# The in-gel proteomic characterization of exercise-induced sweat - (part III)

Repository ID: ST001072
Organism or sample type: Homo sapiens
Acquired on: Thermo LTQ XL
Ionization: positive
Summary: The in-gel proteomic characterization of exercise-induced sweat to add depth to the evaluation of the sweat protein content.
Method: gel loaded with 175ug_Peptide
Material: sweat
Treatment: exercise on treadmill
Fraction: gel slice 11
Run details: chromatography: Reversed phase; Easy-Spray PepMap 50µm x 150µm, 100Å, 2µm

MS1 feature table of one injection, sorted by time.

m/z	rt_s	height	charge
569.214	3408	8.3e3	-
503.185	3408	7.5e3	-
514.239	3408	7.5e3	-
435.235	3417	1.9e4	-
407.279	3424	2.2e4	-
451.243	3424	1.2e4	-
351.262	3454	1.3e4	-
1579.134	3462	7.2e3	-
391.210	3465	1.4e4	-
1217.030	3478	7.6e3	-
353.230	3487	1.7e4	-
455.225	3487	1.3e4	-
369.225	3487	1.3e4	-
381.225	3487	1.1e4	-
555.241	3487	1.1e4	-
351.215	3487	8.6e3	-
383.205	3487	7.4e3	-
369.243	3496	9.0e3	-
371.259	3503	8.2e4	1
415.233	3511	1.0e4	1
393.287	3520	2.3e5	-
773.495	3520	9.4e3	-
376.271	3520	8.3e3	-
398.242	3529	7.5e4	-
845.523	3548	1.3e4	1
625.392	3558	7.8e4	1
581.366	3558	6.9e4	1
537.339	3558	5.0e4	-
853.586	3558	2.2e4	-
669.418	3568	6.9e4	1
713.444	3568	4.2e4	1
911.628	3568	3.0e4	1
757.471	3568	2.1e4	1
801.497	3568	9.1e3	1
741.439	3568	7.2e3	-
395.277	3568	7.1e3	-
419.316	3578	1.0e4	1
964.715	3578	8.6e3	-
441.298	3617	1.4e4	1
381.280	3648	2.6e4	1
1112.984	3668	1.1e4	-
1119.182	3668	9.5e3	-
1394.728	3678	1.4e4	2
1116.583	3678	1.3e4	-
1398.726	3678	8.2e3	1
1116.183	3688	2.5e4	-
1116.384	3688	1.9e4	-
1115.983	3688	1.5e4	-
1119.381	3688	1.1e4	-
779.369	3693	1.8e4	1
1115.782	3693	1.6e4	-
393.298	3693	1.5e4	1
1119.782	3693	9.1e3	-
879.441	3693	9.0e3	-
991.522	3693	8.4e3	1
1119.583	3693	7.4e3	-
1118.981	3697	1.5e4	-
878.438	3702	1.8e4	-
1116.782	3702	7.1e3	-
376.900	3742	7.3e3	-
